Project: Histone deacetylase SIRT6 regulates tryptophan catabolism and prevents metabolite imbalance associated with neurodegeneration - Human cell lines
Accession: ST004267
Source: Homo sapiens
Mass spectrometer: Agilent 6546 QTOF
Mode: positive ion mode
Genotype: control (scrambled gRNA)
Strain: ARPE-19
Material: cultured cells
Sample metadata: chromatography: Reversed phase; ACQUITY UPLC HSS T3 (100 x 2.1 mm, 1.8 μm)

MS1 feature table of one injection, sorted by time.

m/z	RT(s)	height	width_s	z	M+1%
233.112	160	2.9e4	6	-	-
302.099	160	2.2e4	5	-	-
243.074	160	2.2e4	5	-	-
192.024	160	2.2e4	48	-	-
316.136	160	2.1e4	6	-	-
90.091	160	2.0e4	5	-	-
270.110	160	1.9e4	5	-	-
198.149	160	1.7e4	5	-	-
110.008	160	1.7e4	51	-	-
451.092	161	1.5e5	6	1	22
201.073	161	8.7e4	6	-	-
269.113	161	4.2e4	6	-	-
140.903	161	3.9e4	38	-	-
247.101	161	3.4e4	6	-	-
348.081	161	3.2e4	5	-	-
241.058	161	3.0e4	5	-	-
176.128	161	2.8e4	5	-	-
137.071	161	2.4e4	51	-	-
212.091	161	2.3e4	5	-	-
290.134	161	2.2e4	6	-	-
312.094	161	2.1e4	6	-	-
394.127	161	1.8e4	8	-	-
144.065	163	7.6e4	6	-	-
82.945	163	7.5e4	46	-	-
138.906	163	6.4e4	39	-	-
296.121	163	6.3e4	6	-	-
166.047	163	6.0e4	5	-	-
263.095	163	4.2e4	6	-	-
196.865	163	1.7e4	36	-	-
326.145	164	1.5e5	6	1	15
98.919	164	3.3e4	49	-	-
298.114	165	5.9e4	6	-	-
595.929	165	5.2e4	40	1	15
653.888	165	2.1e4	38	-	-
320.094	165	2.1e4	9	-	-
388.153	165	1.9e4	13	-	-
286.175	165	1.8e4	6	-	-
625.004	166	3.1e4	54	-	-
151.035	166	3.0e4	53	-	-
352.111	166	2.8e4	6	-	-
226.068	166	2.5e4	6	-	-
330.129	166	2.3e4	6	-	-
305.085	166	1.9e4	8	-	-
204.086	166	1.8e4	9	-	-
283.103	166	1.8e4	8	-	-
198.862	166	1.8e4	35	-	-
90.976	168	7.7e4	43	-	-
169.047	168	2.9e4	5	-	-
195.112	168	2.1e4	6	-	-
102.055	169	3.3e4	64	-	-
403.229	169	1.7e4	5	-	-
310.139	170	1.5e5	8	1	18
253.118	170	1.1e5	8	1	13
240.084	170	7.0e4	6	-	-
210.196	170	5.5e4	6	-	-
332.120	170	2.7e4	6	-	-
200.091	170	2.6e4	6	-	-
275.100	170	2.0e4	8	-	-
372.083	171	8.1e4	6	1	15
241.079	171	7.3e4	5	-	-
350.101	171	5.0e4	6	-	-
126.022	171	4.5e4	60	-	-
294.144	171	4.4e4	6	-	-
175.086	171	2.8e4	6	-	-
257.053	171	2.2e4	5	-	-
385.218	171	2.1e4	8	-	-
322.106	171	1.8e4	6	-	-
408.106	173	2.3e4	6	-	-
378.132	174	4.8e4	5	1	22
603.022	174	4.5e4	59	1	20
172.042	174	3.2e4	9	-	-
247.110	174	2.1e4	6	-	-
236.127	174	2.1e4	6	-	-
468.196	174	1.8e4	6	-	-
573.947	175	1.0e5	49	-	-
220.063	175	3.7e4	8	-	-
229.154	175	3.1e4	8	-	-
628.900	175	2.7e4	40	1	20
160.075	176	8.7e4	6	1	11
491.086	176	3.7e4	9	-	-
589.920	176	2.9e4	44	-	-
362.155	176	1.9e4	8	-	-
405.008	176	1.8e4	58	-	-
618.871	176	1.8e4	59	-	-
380.148	178	7.7e4	6	1	18
429.244	178	7.3e4	8	1	22
267.133	178	5.8e4	6	-	-
236.073	178	2.4e4	6	-	-
159.091	179	8.3e4	6	-	-
235.111	179	5.9e4	6	-	-
247.101	179	4.0e4	9	2	26
269.110	179	3.7e4	5	-	-
203.139	179	3.0e4	8	-	-
211.107	179	2.9e4	5	-	-
314.109	179	1.8e4	8	-	-
100.112	180	8.9e4	6	-	-
186.112	180	2.6e4	6	-	-
174.112	180	2.1e4	6	-	-
567.938	181	3.6e4	84	-	-
578.923	181	3.0e4	41	1	22
262.164	183	1.0e5	8	1	15
276.143	183	8.0e4	6	-	-
164.037	183	6.7e4	6	-	-
205.008	183	4.2e4	11	-	-
186.019	183	3.1e4	6	-	-
143.068	183	2.9e4	5	-	-
362.101	183	2.3e4	6	-	-
183.026	183	1.9e4	14	-	-
122.027	183	1.7e4	10	-	-
606.918	184	1.3e5	41	-	-
297.107	184	5.2e4	9	1	17
101.059	184	2.1e4	8	-	-
380.111	185	1.5e5	6	1	19
424.075	185	3.1e4	6	-	-
418.067	185	2.6e4	6	-	-
549.970	185	2.2e4	34	-	-
322.186	185	1.7e4	6	-	-
265.079	186	1.2e5	6	1	12
232.117	186	8.8e4	8	1	14
127.050	186	7.9e4	6	-	-
138.091	186	5.3e4	6	-	-
243.097	186	4.3e4	6	-	-
333.105	186	3.7e4	6	-	-
321.986	186	3.0e4	30	2	24
232.003	186	2.9e4	6	-	-
293.113	186	2.5e4	8	-	-
323.037	186	1.9e4	5	-	-
216.030	188	1.6e5	8	1	9
157.083	188	1.4e5	5	-	-
281.112	188	1.2e5	6	1	17
238.011	188	4.7e4	6	-	-
59.049	188	1.7e4	8	-	-
178.107	189	3.2e4	6	-	-
246.144	189	2.4e4	6	-	-
545.977	189	1.7e4	59	-	-
328.138	190	6.0e4	8	1	19
257.041	190	3.3e4	8	-	-
324.100	190	2.3e4	6	-	-
164.074	190	2.0e4	5	-	-
215.048	190	1.9e4	5	-	-
192.987	191	1.5e5	6	-	-
684.007	191	1.3e5	9	1	20
463.079	191	9.5e4	6	1	19
705.989	191	9.5e4	11	1	19
325.029	191	9.3e4	5	1	12
347.011	191	8.4e4	6	-	-
171.005	191	8.3e4	8	-	-
287.061	191	8.2e4	6	1	22
280.091	191	8.2e4	13	1	12
353.019	191	7.3e4	8	1	11
287.073	191	7.0e4	6	-	-
227.995	191	6.2e4	8	-	-
419.102	191	5.4e4	5	-	-
319.010	191	4.7e4	5	-	-
435.080	191	4.7e4	4	-	-
156.042	191	4.3e4	10	-	-
152.023	191	3.9e4	6	-	-
714.937	191	3.9e4	9	1	33
727.971	191	3.8e4	13	1	17
144.102	191	3.8e4	6	-	-
664.002	191	3.7e4	9	1	21
360.079	191	3.6e4	9	-	-
303.038	191	3.6e4	6	-	-
222.029	191	3.5e4	11	-	-
838.030	191	3.4e4	8	1	29
346.981	191	3.2e4	10	2	39
226.068	191	2.6e4	6	-	-
106.515	191	2.6e4	8	-	-
84.081	191	2.2e4	9	-	-
363.162	191	2.2e4	8	-	-
368.993	191	2.2e4	8	-	-
294.092	191	2.1e4	5	-	-
229.995	191	2.0e4	5	-	-
289.050	191	2.0e4	5	-	-
144.034	191	1.9e4	5	-	-
116.050	191	1.8e4	5	-	-
330.165	191	1.8e4	11	-	-
119.039	191	1.8e4	10	-	-
868.960	191	1.7e4	8	-	-
338.097	193	1.4e5	11	1	13
380.148	193	1.1e5	6	1	19
860.013	193	2.6e4	9	1	32
150.076	193	2.1e4	8	-	-
197.078	193	1.9e4	6	-	-
749.953	193	1.8e4	13	-	-
677.990	193	1.7e4	10	-	-
288.191	194	5.2e4	6	-	-
215.031	194	5.2e4	6	-	-
159.065	194	3.3e4	6	-	-
87.050	194	2.9e4	9	-	-
304.149	194	2.8e4	8	1	22
196.045	194	2.6e4	13	-	-
411.113	195	3.6e4	6	1	23
405.105	195	2.9e4	5	-	-
279.100	195	1.8e4	6	-	-
65.019	196	1.0e5	252	-	-
274.164	196	7.5e4	8	1	17
217.154	196	7.3e4	8	-	-
235.111	196	2.7e4	8	-	-
198.995	196	2.6e4	14	-	-
221.095	196	2.5e4	6	-	-
346.160	196	2.4e4	6	-	-
267.097	198	7.7e4	6	1	18
289.078	198	3.4e4	6	-	-
194.117	198	2.6e4	48	-	-
117.054	199	7.6e4	6	-	-
161.018	199	4.6e4	6	-	-
531.988	199	2.2e4	137	-	-
394.127	200	9.3e4	9	1	23
279.133	200	6.0e4	6	1	14
60.044	200	2.5e4	40	-	-
293.991	200	2.0e4	13	-	-
280.960	201	3.5e4	15	2	20
338.131	201	2.6e4	8	-	-
346.196	201	2.5e4	8	-	-
138.906	201	2.1e4	10	-	-
262.084	201	2.0e4	5	1	29
262.164	203	9.5e4	6	1	15
301.473	203	8.2e4	14	2	36
61.039	203	4.5e4	38	-	-
628.900	203	2.2e4	13	-	-
561.921	203	2.0e4	45	1	20
374.155	203	2.0e4	10	-	-
805.248	203	1.9e4	8	-	-
573.947	204	8.1e4	13	1	14
392.136	204	4.9e4	6	2	39
783.265	204	4.8e4	6	1	39
101.059	204	4.7e4	5	-	-
321.986	204	4.0e4	14	2	29
595.929	204	3.4e4	10	1	15
141.052	204	3.2e4	5	-	-
59.049	204	2.7e4	8	-	-
241.115	204	1.8e4	6	-	-
219.133	205	1.1e5	8	1	12
354.129	205	2.6e4	5	-	-
446.260	206	1.9e4	6	-	-
361.093	206	1.8e4	5	-	-
153.138	208	3.6e4	10	-	-
367.197	208	3.4e4	11	1	25
218.118	208	3.1e4	8	-	-
353.147	209	1.4e5	6	1	23
404.184	209	1.2e5	8	1	19
77.038	209	5.9e4	8	-	-
891.070	209	5.4e4	6	1	41
397.110	209	5.4e4	8	1	25
166.296	209	5.0e4	9	-	-
739.026	209	4.6e4	9	1	24
291.100	209	4.1e4	10	1	17
717.043	209	4.0e4	8	1	25
562.188	209	3.5e4	6	1	36
226.024	209	3.4e4	10	-	-
121.092	209	3.0e4	8	-	-
166.334	209	2.9e4	9	-	-
584.170	209	2.8e4	6	-	-
121.077	209	2.6e4	5	-	-
166.368	209	2.5e4	9	-	-
746.116	209	2.5e4	9	1	29
913.052	209	2.4e4	6	1	43
383.126	209	2.2e4	5	-	-
711.028	209	2.1e4	9	-	-
518.213	209	1.9e4	5	-	-
449.223	210	1.2e5	9	1	23
725.992	210	5.7e4	10	1	52
471.205	210	5.0e4	6	1	21
148.076	210	2.7e4	6	-	-
144.102	210	1.9e4	8	-	-
260.160	211	4.1e4	8	1	18
912.308	211	3.5e4	6	1	47
167.079	211	3.1e4	9	-	-
166.351	211	2.3e4	9	-	-
589.234	211	1.9e4	6	-	-
240.108	211	1.7e4	124	-	-
302.110	213	6.1e4	6	1	18
545.954	213	4.9e4	184	-	-
318.084	213	4.5e4	8	-	-
134.096	213	3.8e4	9	-	-
445.207	213	1.9e4	6	-	-
275.109	213	1.7e4	8	-	-
246.144	214	1.2e5	8	1	11
221.125	214	7.1e4	4	-	-
138.031	214	5.8e4	6	-	-
199.144	214	3.9e4	5	-	-
317.110	214	2.4e4	10	-	-
268.126	214	2.0e4	8	-	-
275.042	215	6.5e4	6	1	12
392.181	215	5.1e4	6	1	21
416.156	215	5.0e4	5	-	-
281.050	215	3.2e4	6	-	-
220.060	215	2.8e4	6	-	-
744.080	215	2.5e4	6	-	-
766.062	215	2.2e4	5	-	-
788.045	215	1.9e4	6	-	-
146.081	215	1.7e4	9	-	-
249.126	216	1.3e5	9	1	12
416.111	216	1.2e5	6	1	22
251.077	216	7.3e4	6	1	14
174.112	216	6.6e4	6	-	-
273.059	216	4.4e4	5	-	-
289.032	216	4.0e4	5	-	-
424.170	216	3.3e4	6	-	-
359.642	216	2.3e4	8	2	42
438.093	216	1.9e4	6	-	-
253.117	216	1.8e4	6	-	-
203.139	218	1.5e5	8	1	10
227.102	218	9.3e4	6	1	12
249.084	218	7.7e4	6	1	12
285.051	218	3.9e4	6	-	-
192.065	218	3.2e4	6	-	-
231.073	218	2.7e4	5	-	-
139.036	218	1.8e4	11	-	-
210.073	218	1.8e4	6	-	-
176.992	218	1.7e4	10	-	-
161.018	219	1.0e5	10	1	6
185.041	219	3.6e4	8	-	-
676.961	219	2.8e4	9	1	24
206.138	220	5.8e4	5	-	-
228.120	220	4.1e4	5	-	-
243.073	220	3.3e4	8	-	-
308.121	220	2.0e4	10	-	-
182.079	221	7.2e4	8	-	-
80.948	221	7.2e4	14	-	-
231.083	221	7.0e4	6	-	-
160.096	221	6.0e4	6	-	-
126.022	221	3.6e4	172	-	-
82.945	221	2.6e4	11	-	-
218.138	221	2.6e4	9	-	-
96.921	221	2.3e4	13	-	-
198.052	221	1.9e4	5	-	-
234.079	223	5.3e4	8	-	-
401.189	224	4.7e4	5	-	-
180.063	224	2.8e4	8	-	-
255.131	224	2.6e4	6	-	-
311.123	224	2.1e4	6	-	-
194.048	224	1.8e4	6	-	-
399.173	225	7.6e4	5	1	18
452.259	225	3.5e4	8	1	29
322.040	225	2.8e4	11	-	-
277.126	225	2.4e4	11	-	-
312.129	225	2.1e4	8	-	-
474.241	225	1.9e4	6	-	-
468.194	225	1.9e4	6	-	-
771.075	226	1.1e5	8	1	24
477.182	226	1.1e5	8	1	23
780.023	226	9.6e4	8	1	34
499.165	226	8.0e4	6	-	-
505.173	226	7.6e4	6	1	20
727.112	226	7.4e4	6	1	22
150.049	226	6.3e4	9	2	15
142.060	226	5.7e4	8	-	-
202.107	226	5.2e4	6	-	-
702.301	226	4.9e4	5	-	-
158.035	226	4.9e4	8	-	-
724.283	226	4.8e4	5	-	-
59.049	226	4.6e4	6	-	-
280.055	226	4.5e4	9	1	11
385.196	226	4.2e4	6	1	24
990.185	226	4.1e4	6	1	37
425.165	226	4.0e4	10	1	17
360.181	226	3.1e4	11	1	23
493.147	226	2.9e4	6	-	-
521.147	226	2.4e4	6	-	-
135.101	226	2.4e4	6	-	-
746.265	226	2.3e4	5	-	-
231.102	226	2.3e4	6	-	-
345.111	226	2.1e4	6	-	-
129.536	226	2.0e4	8	-	-
183.063	226	2.0e4	9	-	-
279.191	226	2.0e4	8	-	-
787.048	226	1.9e4	8	-	-
751.071	226	1.8e4	8	-	-
376.193	228	1.1e5	6	1	22
300.058	228	5.6e4	10	1	11
390.515	228	3.8e4	8	2	28
802.005	228	3.5e4	8	1	43
239.091	228	3.1e4	6	-	-
480.197	228	2.3e4	11	1	28
117.091	228	2.2e4	6	-	-
288.191	228	2.0e4	6	-	-
90.055	228	1.8e4	18	-	-
184.096	228	1.7e4	5	-	-
335.180	229	4.2e4	11	1	20
793.057	229	3.4e4	10	1	27
238.107	229	2.9e4	6	-	-
408.233	229	2.5e4	5	-	-
237.123	229	2.2e4	13	-	-
209.128	230	6.8e4	6	1	11
211.105	230	1.7e4	9	-	-
460.193	231	6.7e4	6	-	-
230.600	231	3.0e4	8	-	-
197.128	233	7.3e4	6	1	13
328.124	233	1.8e4	6	-	-
405.129	234	7.0e4	5	-	-
241.115	234	2.1e4	9	-	-
174.148	234	1.9e4	6	-	-
164.037	235	1.6e5	6	1	6
201.993	235	6.6e4	5	-	-
424.164	236	3.8e4	9	2	47
505.102	236	3.6e4	9	1	22
218.138	238	7.2e4	8	-	-
274.164	238	3.1e4	8	-	-
